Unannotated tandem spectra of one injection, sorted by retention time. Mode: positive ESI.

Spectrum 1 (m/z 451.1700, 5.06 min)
331.1716 5
339.1141 1
369.1752 1
377.2066 2
387.2290 65
393.1852 2
394.2769 12
395.1201 100
395.8780 2
433.1319 55
433.8049 1
451.1714 7

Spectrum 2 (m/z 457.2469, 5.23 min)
98.0968 4
129.0222 2
156.1387 55
157.1417 9
177.0307 3
181.0842 2
189.0316 4
197.0805 2
213.0084 100
230.2096 2
325.1645 3
343.7151 2
379.1912 2
383.2130 2
401.0334 9
402.2621 3
416.8006 2
457.2483 13

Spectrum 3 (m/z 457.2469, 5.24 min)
156.1093 100
157.1737 15
181.0781 12
195.1530 10
212.9938 58
283.1942 10
297.2191 9
309.1987 8
325.1670 29
327.2580 17
337.2100 11
368.8737 18
383.2113 12
389.9923 34
397.1923 44
398.2821 9
399.3473 32
401.0535 53
413.3069 30
439.2444 98
440.3223 31
448.6873 10

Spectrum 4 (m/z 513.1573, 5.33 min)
177.0317 4
189.0317 5
213.0085 100
213.0440 1
213.0576 2
245.0945 7
259.1103 1
331.0871 2
401.0328 13
457.0957 70
513.1583 10

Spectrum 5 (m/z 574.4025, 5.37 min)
184.0451 4
278.2922 3
299.8961 8
321.9218 10
343.6943 5
366.1313 7
457.1764 3
497.2822 9
506.9587 4
507.8144 6
513.9771 7
515.0765 9
516.2057 8
527.3760 13
528.3372 3
539.3081 12
542.4648 3
556.4285 21
557.3200 52
565.2955 100
565.9357 33
566.5586 6

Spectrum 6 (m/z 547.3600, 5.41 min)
197.0254 4
309.1171 5
357.1425 5
358.9102 5
415.2235 4
421.2714 5
435.0249 4
459.4082 5
473.0926 5
485.2396 5
487.1751 57
488.2449 11
489.1203 19
498.9294 5
503.1802 16
511.1400 8
512.3043 10
529.2452 84
530.3300 100
538.6675 11
541.1457 10
541.7707 5

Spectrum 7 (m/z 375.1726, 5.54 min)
263.0477 48
319.1104 100
375.1736 61

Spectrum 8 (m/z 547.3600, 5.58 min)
209.1454 4
255.2468 3
269.2092 4
371.1042 4
403.0641 4
415.2528 6
417.3000 5
431.2625 6
447.0443 3
459.3203 3
475.5124 16
487.2452 55
488.3510 20
489.2665 10
503.2590 5
514.4354 3
515.3501 4
528.7833 9
529.3840 100
530.3260 84
538.1858 86
538.8376 34

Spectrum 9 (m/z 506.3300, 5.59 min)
121.0441 3
133.0862 5
173.9521 6
240.9340 3
254.3207 3
267.3004 3
267.3293 3
274.1488 3
276.0817 3
351.8329 2
367.9224 3
375.1755 7
376.1768 54
377.1796 87
407.2226 3
432.2385 26
433.2423 100
488.9529 17
489.3059 50

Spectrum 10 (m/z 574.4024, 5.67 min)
311.1990 4
351.9568 4
395.8949 8
410.8083 7
416.3094 7
425.3123 5
497.3918 6
500.1877 4
502.6537 8
511.4059 4
513.5394 4
520.5142 30
524.7213 51
530.2478 4
539.2742 10
548.1520 13
555.3959 6
556.4068 100
557.3992 58
559.0341 4
565.4330 7
570.3970 7

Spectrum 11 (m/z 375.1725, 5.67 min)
263.0477 48
319.1104 100
375.1736 60

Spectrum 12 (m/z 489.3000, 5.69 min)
94.9862 2
101.0390 3
126.8333 2
166.1393 2
255.8840 2
319.1058 5
320.1125 12
321.1156 11
352.1925 2
375.1778 7
376.1760 63
377.1791 100
397.2577 3
432.2351 4
433.2425 18
476.2682 3

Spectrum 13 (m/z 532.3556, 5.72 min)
319.1095 4
375.1732 100
431.2356 82
487.2987 30

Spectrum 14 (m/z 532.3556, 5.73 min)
375.1375 1
431.2060 21
487.2711 100
488.0905 2
515.3203 3

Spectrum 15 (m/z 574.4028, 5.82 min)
420.3681 8
422.8607 9
431.0339 6
451.5197 16
452.5106 21
468.3065 11
487.4478 11
496.5797 7
497.3203 25
514.1854 17
515.2106 18
516.4857 13
519.2106 8
520.4735 20
524.6225 25
529.4307 8
539.2220 22
542.4007 10
555.7847 9
556.4072 100
557.3226 82
570.2652 8

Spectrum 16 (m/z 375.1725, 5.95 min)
263.0476 46
319.1104 100
375.1736 60

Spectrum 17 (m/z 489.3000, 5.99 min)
359.2989 2
360.2973 2
375.1825 1
376.3306 7
377.2192 8
431.3604 6
432.3054 39
433.2910 100
434.1331 1
471.4174 69
472.3780 98

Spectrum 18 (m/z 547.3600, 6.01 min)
283.1333 4
285.2582 4
308.8889 4
327.2107 4
459.2311 4
463.0274 3
475.2238 3
480.9761 6
487.2595 100
488.3816 21
489.3918 6
491.2177 4
503.3719 8
511.3117 5
517.8566 3
529.3513 60
530.4159 66
531.2448 3
532.9523 4
538.1266 35
539.0295 18
541.9194 7

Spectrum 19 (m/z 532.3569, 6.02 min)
375.1700 1
403.3301 1
431.2487 22
487.3154 100
515.3690 62

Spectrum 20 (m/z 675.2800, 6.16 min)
200.9897 1
333.0844 5
387.1507 1
388.1548 2
389.1475 11
506.1010 1
507.0931 7
561.1580 2
562.1622 9
563.1567 66
618.2252 10
619.2194 100
675.2830 40

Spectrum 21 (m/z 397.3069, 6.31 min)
121.1358 7
169.2074 8
181.1005 9
209.1995 19
249.1169 8
265.1493 7
267.2296 17
271.1036 16
283.2405 15
293.2074 7
309.1878 27
323.2336 13
337.3085 41
338.2287 9
339.2636 20
341.0670 9
351.3370 14
353.1519 6
361.3971 15
379.2334 100
380.1268 20
388.7439 6

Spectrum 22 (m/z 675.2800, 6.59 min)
198.9929 1
200.9898 5
239.0474 1
277.0208 1
331.0869 2
332.0905 2
333.0845 15
351.0955 2
387.1510 2
388.1537 3
389.1475 17
451.0302 1
505.0948 1
506.1002 3
507.0936 21
561.1594 3
562.1625 13
563.1567 100
618.2253 8
619.2196 70
675.2838 15

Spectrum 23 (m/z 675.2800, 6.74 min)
198.9928 2
200.9895 5
239.0471 2
277.0213 1
331.0867 2
332.0907 3
333.0842 15
351.0951 1
387.1495 2
388.1538 4
389.1471 18
451.0306 1
505.0950 2
506.0999 4
507.0930 22
561.1592 4
562.1620 18
563.1565 100
617.2200 1
618.2244 11
619.2192 69
675.2836 14

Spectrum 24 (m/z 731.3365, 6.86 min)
173.0950 2
521.3937 3
522.5577 2
591.7593 2
601.3170 2
633.0765 2
653.4130 4
654.5336 6
655.5923 2
671.1061 7
671.9047 2
673.2985 100
674.3187 2
675.2123 4
687.3534 2
696.3774 3
699.5647 4
711.2498 3
712.5646 8
713.6100 32
714.5479 16
716.1440 2

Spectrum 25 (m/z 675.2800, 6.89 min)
133.0865 1
198.9929 2
200.9895 5
239.0475 1
277.0213 1
331.0869 3
332.0905 3
333.0844 15
351.0945 2
387.1504 2
388.1530 3
389.1472 18
451.0315 1
505.0950 2
506.0991 4
507.0931 22
561.1597 3
562.1620 17
563.1564 100
618.2247 10
619.2192 70
675.2832 14

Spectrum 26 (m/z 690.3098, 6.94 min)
505.2858 8
553.2941 12
560.2635 8
561.1847 7
599.4537 15
602.3308 9
605.3460 11
613.3569 60
629.4503 13
630.4932 18
631.3254 35
631.9279 9
632.5967 7
647.4524 19
651.7432 9
654.0784 8
655.2458 8
665.0317 10
671.2826 11
672.4966 98
673.4479 100
681.7299 7

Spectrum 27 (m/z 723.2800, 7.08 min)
133.0864 2
189.0317 4
245.0947 16
248.9851 1
291.2333 1
301.1572 2
311.0011 18
367.0638 100
381.0794 8
423.1265 12
437.1422 64
611.1505 8
667.2139 23
723.2761 19

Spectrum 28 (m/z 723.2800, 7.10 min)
245.0660 2
310.9483 2
367.0530 23
423.1648 8
437.1467 21
611.1437 4
663.2516 2
665.4117 1
667.2439 100
668.2443 1
705.5253 13
706.5259 7
715.1116 1

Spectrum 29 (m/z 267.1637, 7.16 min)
109.1003 13
123.0739 34
137.1591 7
151.1369 9
169.1083 58
171.1574 9
179.1727 11
183.1114 12
185.1635 9
197.1351 19
203.2292 12
207.0709 19
209.1247 23
211.1261 39
221.1760 18
223.0572 6
225.1443 32
231.1809 17
235.2723 7
239.2913 10
249.1349 100
250.2447 8

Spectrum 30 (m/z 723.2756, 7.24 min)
189.0316 6
245.0945 14
248.9853 4
301.1570 1
311.0010 31
367.0636 100
381.0793 10
423.1265 6
437.1420 65
611.1502 6
667.2137 10
723.2762 6

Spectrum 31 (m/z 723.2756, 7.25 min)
245.1039 2
310.9971 2
367.0540 23
423.1102 9
437.1727 19
611.1727 4
667.2596 100
705.4393 3
706.5096 2

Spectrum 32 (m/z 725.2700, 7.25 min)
189.0316 8
245.0945 18
246.0978 2
250.9820 4
311.0009 6
312.0043 4
312.9979 29
367.0636 17
368.0670 15
369.0607 100
381.0794 2
382.0827 2
383.0764 10
425.1241 5
437.1421 8
438.1458 12
439.1392 63
612.1518 1
613.1484 6
668.2179 2
669.2111 10
725.2749 5

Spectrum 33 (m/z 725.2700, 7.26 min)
245.0946 2
312.9075 2
367.0725 4
368.1316 4
369.0683 22
423.1830 1
424.2817 2
425.1090 8
437.1785 2
438.1848 3
439.1511 20
613.1907 5
667.3593 4
668.3906 27
669.2665 100
707.4903 2

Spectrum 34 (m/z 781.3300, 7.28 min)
481.3924 1
552.3864 2
553.2949 3
651.5105 3
667.1259 1
677.3533 2
693.4324 2
694.4256 3
696.2548 3
699.3870 2
721.2774 5
723.3655 100
724.7363 1
725.3920 2
737.3904 2
738.5852 1
743.3216 1
745.3713 2
749.6094 2
762.7056 2
763.5715 8
764.5768 5

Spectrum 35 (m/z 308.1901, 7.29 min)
102.1242 3
123.1327 1
129.0529 17
151.1172 1
167.0884 1
171.1447 21
176.0963 34
177.1838 2
208.2385 3
218.2169 17
220.1993 1
231.2359 1
247.1441 1
250.1363 1
267.1621 100
272.2952 6
273.2056 3
285.1845 14
289.3483 7
290.2773 74
291.2726 7
308.1875 23

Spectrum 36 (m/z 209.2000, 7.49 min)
54.9578 1
68.9852 1
97.1350 3
113.0514 5
121.0039 3
125.0874 2
133.1737 2
135.1788 8
139.0527 34
147.0015 1
149.0480 45
151.1727 14
152.1473 11
163.1532 7
167.1765 33
173.1937 3
177.2256 2
181.2154 7
182.1949 47
183.1430 1
191.1362 100
192.1680 14

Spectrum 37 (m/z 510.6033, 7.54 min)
133.0844 5
134.0908 4
136.1064 2
149.0795 1
150.0856 3
162.1110 10
163.1172 48
164.1234 32
184.0740 1
190.0838 2
191.0901 40
191.1126 2
192.0962 100
192.1181 2
193.1023 36
194.1062 1
209.1229 3
210.1292 72
211.1337 3
492.5975 1
510.6023 2

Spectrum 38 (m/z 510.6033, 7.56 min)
133.0608 2
134.0935 1
149.0674 1
150.0792 2
162.1075 4
163.1148 13
164.0976 3
184.1379 1
191.1333 16
192.0830 36
193.0860 13
209.2666 6
210.1205 100
211.1072 7
389.7159 2
412.3841 2
450.3709 2
462.8070 2
463.6514 25
490.6734 4
491.6772 41
493.3713 9

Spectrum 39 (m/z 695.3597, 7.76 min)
209.0606 2
253.1764 3
361.2669 1
481.3111 2
483.9608 1
523.2789 2
531.6594 1
595.3979 2
605.3668 3
621.5059 1
635.3672 4
637.4888 5
638.4062 6
656.9371 11
658.7354 9
667.0064 2
676.8364 4
677.6313 2
686.7240 100
687.5768 3

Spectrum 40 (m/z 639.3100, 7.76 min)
337.0250 3
338.0283 3
339.0295 2
393.0880 5
394.0912 8
395.0930 7
470.1235 2
471.1245 3
525.1819 2
526.1852 16
527.1878 29
581.2469 1
582.2485 25
583.2507 100
639.3146 15

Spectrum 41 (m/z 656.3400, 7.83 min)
189.1929 2
478.5293 1
506.1410 2
597.1592 1
599.1819 2
600.2944 13
639.3363 100
656.3308 11

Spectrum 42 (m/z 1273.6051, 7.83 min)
141.1717 3
165.0099 3
175.8720 3
256.0087 3
281.8818 3
337.0268 5
366.8878 4
393.0891 5
453.3114 2
465.1508 3
465.3752 3
525.1800 34
572.2286 3
579.5196 3
581.2447 100
590.3364 3
596.7547 3
637.3049 26
824.8747 3
855.1081 3

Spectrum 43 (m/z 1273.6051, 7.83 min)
469.1453 2
525.2236 11
581.2632 37
637.3461 100
638.0344 2

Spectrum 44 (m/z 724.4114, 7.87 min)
226.8399 21
309.9943 14
328.3128 13
359.8344 18
378.3694 13
449.3962 12
453.1933 13
478.4772 19
503.3918 14
569.4919 21
637.3633 53
638.4340 100
656.0218 27
676.6517 14
680.6907 13
688.9521 19
689.7881 26
690.4058 29
697.2452 15
706.6625 48
707.5999 47
715.8538 20

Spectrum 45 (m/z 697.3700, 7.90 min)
411.2169 1
563.0682 1
565.4471 1
573.2986 2
625.8718 4
637.3086 100
638.3668 8
639.3810 1
641.3390 2
659.2861 58
660.3249 15
661.6115 2
679.6215 2
688.2679 8
688.8684 9

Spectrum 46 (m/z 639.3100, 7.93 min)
337.0247 3
338.0276 3
339.0312 2
393.0875 5
394.0910 8
395.0922 6
469.1107 1
470.1201 3
471.1239 3
525.1774 3
526.1842 16
527.1873 31
581.2513 1
582.2477 22
583.2502 100
639.3138 14

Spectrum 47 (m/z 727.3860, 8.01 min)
181.0265 4
245.0935 2
283.1109 2
313.1207 8
314.1240 1
339.1728 1
369.1838 42
370.1868 10
383.2011 1
557.2079 24
558.2103 8
613.2706 87
614.2749 33
615.2800 4
669.3338 100
670.3373 44
671.3422 5
727.3844 4

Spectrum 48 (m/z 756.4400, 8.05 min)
111.8514 2
132.0630 3
172.8454 2
247.2344 2
260.3291 3
369.1830 14
407.7939 3
429.8555 3
490.5100 3
522.1110 2
557.2028 8
598.9537 3
613.2701 47
619.4003 3
642.5869 2
669.3348 100
670.3412 5
756.4383 13

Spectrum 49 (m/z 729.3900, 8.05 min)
187.8505 2
369.1833 7
370.0019 2
370.1866 11
428.0404 2
461.6508 2
503.5448 2
536.8834 2
557.2003 3
558.2059 3
613.2671 12
614.2742 37
615.2776 16
624.3455 2
669.3312 19
670.3365 100
671.3395 60
729.3922 25

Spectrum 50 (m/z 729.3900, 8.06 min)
669.4015 19
670.3793 100
671.3462 19

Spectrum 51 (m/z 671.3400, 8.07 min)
181.0266 24
182.0300 6
189.0318 4
227.0476 3
245.0948 8
246.0981 5
283.1104 10
284.1135 9
313.1209 25
314.1243 23
315.1267 6
369.1840 67
370.1870 94
371.1896 32
502.1495 3
557.2089 14
558.2119 59
559.2142 34
613.2698 13
614.2745 100
615.2769 72
671.3400 39

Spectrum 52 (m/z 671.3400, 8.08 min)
369.3039 4
370.2734 5
557.3575 2
558.3030 5
559.2805 2
613.7067 22
614.3875 100
615.2165 28

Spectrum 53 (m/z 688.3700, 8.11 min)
90.9680 52
184.0743 100
198.1233 67
210.9757 51
221.0177 62
268.2810 55
352.8749 67
447.4312 59
527.2235 52
557.1848 90
636.2621 79
644.0494 60
684.2058 70

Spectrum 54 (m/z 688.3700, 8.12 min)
653.4692 1
670.3578 4
671.3607 100
672.2971 2

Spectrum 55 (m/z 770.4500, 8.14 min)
552.1767 2
669.3866 100
670.3897 3
671.3682 3
710.5999 2
711.6132 1
752.4518 2

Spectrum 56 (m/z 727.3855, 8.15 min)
140.8408 5
152.0079 4
218.2301 4
235.2434 5
258.1477 5
270.2928 4
282.0566 4
299.7539 4
349.9749 5
369.1840 34
379.2517 5
458.7722 4
464.1857 4
536.3948 4
551.7999 4
557.1995 24
573.4521 5
613.2709 73
633.8873 4
644.3325 5
667.4753 5
669.3325 100

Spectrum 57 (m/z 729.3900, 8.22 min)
669.4263 16
670.4149 100
671.3878 40
672.2080 1

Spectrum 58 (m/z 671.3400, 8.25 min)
181.0265 25
182.0303 6
189.0320 3
245.0946 6
246.0977 4
283.1102 10
284.1134 9
313.1208 25
314.1242 25
315.1266 9
369.1838 62
370.1870 90
371.1896 43
384.2021 3
502.1485 4
557.2073 13
558.2118 46
559.2142 46
613.2693 8
614.2745 81
615.2766 100
671.3394 49

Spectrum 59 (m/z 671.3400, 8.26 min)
369.2024 5
370.2079 5
371.1982 3
557.2130 1
558.2269 5
559.2233 5
613.5070 14
614.3548 85
615.2702 100

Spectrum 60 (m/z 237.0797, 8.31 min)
104.1084 10
105.1396 2
121.0817 4
123.1563 9
125.1157 2
151.1898 4
152.1428 4
159.0288 3
166.9330 7
170.0199 2
172.1976 3
173.1908 4
175.2180 4
177.1944 14
179.0190 11
181.1834 3
193.1750 2
195.1523 8
201.1308 8
209.0692 6
219.1498 100
220.1628 8

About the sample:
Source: Homo sapiens
Instrument: LTQ Velos ETD
Clinical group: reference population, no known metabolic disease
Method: LC-MS/MS lipidomics, positive mode
Material: cerebrospinal fluid
Dataset: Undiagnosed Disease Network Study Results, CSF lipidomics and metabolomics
